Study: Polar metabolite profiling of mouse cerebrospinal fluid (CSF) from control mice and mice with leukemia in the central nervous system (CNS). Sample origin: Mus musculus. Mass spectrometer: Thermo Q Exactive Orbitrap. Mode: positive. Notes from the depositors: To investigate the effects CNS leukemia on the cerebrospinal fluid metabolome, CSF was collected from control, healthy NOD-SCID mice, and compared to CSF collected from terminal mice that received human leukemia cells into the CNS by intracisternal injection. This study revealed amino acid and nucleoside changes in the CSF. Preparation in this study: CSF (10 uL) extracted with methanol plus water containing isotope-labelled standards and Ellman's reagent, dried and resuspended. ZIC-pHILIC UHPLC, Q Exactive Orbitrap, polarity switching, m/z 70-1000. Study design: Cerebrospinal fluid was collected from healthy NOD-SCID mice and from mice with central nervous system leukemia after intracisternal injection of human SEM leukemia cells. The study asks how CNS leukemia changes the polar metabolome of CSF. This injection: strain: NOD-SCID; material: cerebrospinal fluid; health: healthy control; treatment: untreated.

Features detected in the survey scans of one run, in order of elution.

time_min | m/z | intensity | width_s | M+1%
1.93 | 267.158 | 2.8e6 | 14 | -
1.93 | 228.195 | 2.8e6 | 11 | -
1.93 | 744.436 | 2.5e6 | 13 | 34
1.93 | 330.226 | 1.9e6 | 9 | -
1.93 | 370.279 | 1.9e6 | 11 | -
1.93 | 676.409 | 1.9e6 | 14 | -
1.93 | 192.138 | 1.8e6 | 8 | -
1.93 | 778.477 | 1.8e6 | 17 | 42
1.93 | 846.502 | 1.6e6 | 14 | 39
1.93 | 293.210 | 1.6e6 | 13 | -
1.93 | 516.337 | 1.5e6 | 14 | -
1.93 | 351.215 | 1.5e6 | 14 | -
1.93 | 552.336 | 1.5e6 | 17 | -
1.93 | 158.154 | 1.4e6 | 9 | -
1.93 | 788.461 | 1.3e6 | 9 | -
1.93 | 315.194 | 1.2e6 | 11 | -
1.93 | 388.268 | 1.2e6 | 11 | -
1.93 | 472.310 | 1.0e6 | 9 | -
1.93 | 353.252 | 9.3e5 | 6 | -
1.93 | 300.216 | 9.0e5 | 13 | -
1.93 | 346.222 | 8.5e5 | 14 | -
1.93 | 327.194 | 8.1e5 | 13 | -
1.93 | 294.263 | 7.7e5 | 11 | -
1.93 | 832.487 | 7.3e5 | 11 | -
1.93 | 284.221 | 7.2e5 | 6 | -
1.93 | 390.283 | 6.9e5 | 8 | -
1.93 | 269.153 | 6.9e5 | 8 | -
1.93 | 275.200 | 6.6e5 | 8 | -
1.93 | 353.231 | 6.6e5 | 9 | -
1.93 | 445.287 | 6.5e5 | 11 | -
1.93 | 117.091 | 6.0e5 | 6 | -
1.96 | 582.347 | 2.2e6 | 16 | -
1.96 | 215.127 | 1.5e6 | 17 | -
1.96 | 379.247 | 1.5e6 | 14 | -
1.96 | 372.222 | 1.4e6 | 8 | -
1.96 | 226.216 | 1.1e6 | 14 | -
1.96 | 274.110 | 1.1e6 | 6 | -
1.96 | 636.341 | 1.1e6 | 16 | -
1.96 | 416.247 | 9.9e5 | 8 | -
1.96 | 279.195 | 8.7e5 | 11 | -
1.96 | 549.976 | 7.8e5 | 6 | -
1.96 | 307.190 | 7.7e5 | 9 | -
1.96 | 123.080 | 7.7e5 | 9 | -
1.96 | 562.341 | 6.9e5 | 6 | -
1.96 | 784.488 | 6.7e5 | 9 | -
1.98 | 546.268 | 2.4e6 | 8 | -
1.98 | 328.196 | 1.9e6 | 6 | -
1.98 | 295.211 | 1.7e6 | 9 | -
1.98 | 558.267 | 1.6e6 | 8 | -
1.98 | 287.163 | 1.0e6 | 11 | -
1.98 | 113.060 | 8.6e5 | 8 | -
2.01 | 431.224 | 3.0e6 | 8 | -
2.01 | 700.409 | 2.9e6 | 14 | 39
2.01 | 115.053 | 1.9e6 | 11 | -
2.01 | 234.133 | 1.8e6 | 11 | -
2.01 | 475.250 | 1.6e6 | 11 | -
2.01 | 740.461 | 1.6e6 | 19 | -
2.01 | 574.342 | 1.3e6 | 8 | -
2.01 | 519.276 | 1.2e6 | 8 | -
2.01 | 601.318 | 1.2e6 | 6 | -
2.01 | 587.302 | 1.1e6 | 6 | -
2.01 | 253.179 | 8.3e5 | 14 | -
2.04 | 251.163 | 2.9e6 | 16 | -
2.04 | 238.125 | 2.6e6 | 11 | -
2.04 | 612.357 | 2.4e6 | 9 | -
2.04 | 387.198 | 2.2e6 | 11 | -
2.04 | 128.062 | 2.0e6 | 21 | -
2.04 | 530.316 | 2.0e6 | 10 | -
2.04 | 211.132 | 1.9e6 | 11 | -
2.04 | 459.279 | 1.6e6 | 14 | -
2.04 | 584.357 | 1.4e6 | 16 | -
2.04 | 548.363 | 1.4e6 | 8 | -
2.04 | 357.235 | 1.2e6 | 14 | -
2.04 | 606.367 | 1.2e6 | 11 | -
2.04 | 686.393 | 1.1e6 | 11 | -
2.06 | 504.337 | 2.7e6 | 8 | -
2.06 | 360.201 | 1.8e6 | 10 | -
2.06 | 486.290 | 1.7e6 | 14 | -
2.06 | 252.078 | 1.7e6 | 13 | -
2.06 | 191.043 | 1.5e6 | 22 | -
2.06 | 338.216 | 1.5e6 | 8 | -
2.06 | 154.023 | 1.4e6 | 13 | -
2.06 | 209.153 | 1.4e6 | 16 | -
2.06 | 227.163 | 1.3e6 | 17 | -
2.06 | 604.353 | 1.2e6 | 8 | -
2.06 | 210.148 | 1.1e6 | 10 | -
2.06 | 560.326 | 1.1e6 | 14 | -
2.06 | 242.174 | 1.1e6 | 14 | -
2.06 | 269.174 | 1.1e6 | 8 | -
2.06 | 298.101 | 1.0e6 | 16 | -
2.09 | 115.054 | 2.9e6 | 16 | -
2.09 | 244.190 | 2.8e6 | 8 | -
2.09 | 170.117 | 2.7e6 | 14 | -
2.09 | 326.114 | 2.4e6 | 13 | -
2.09 | 239.998 | 2.2e6 | 6 | -
2.09 | 437.234 | 2.2e6 | 8 | -
2.09 | 165.028 | 2.1e6 | 19 | -
2.09 | 116.062 | 2.0e6 | 16 | -
2.09 | 516.300 | 1.7e6 | 8 | -
2.09 | 481.260 | 1.7e6 | 6 | -
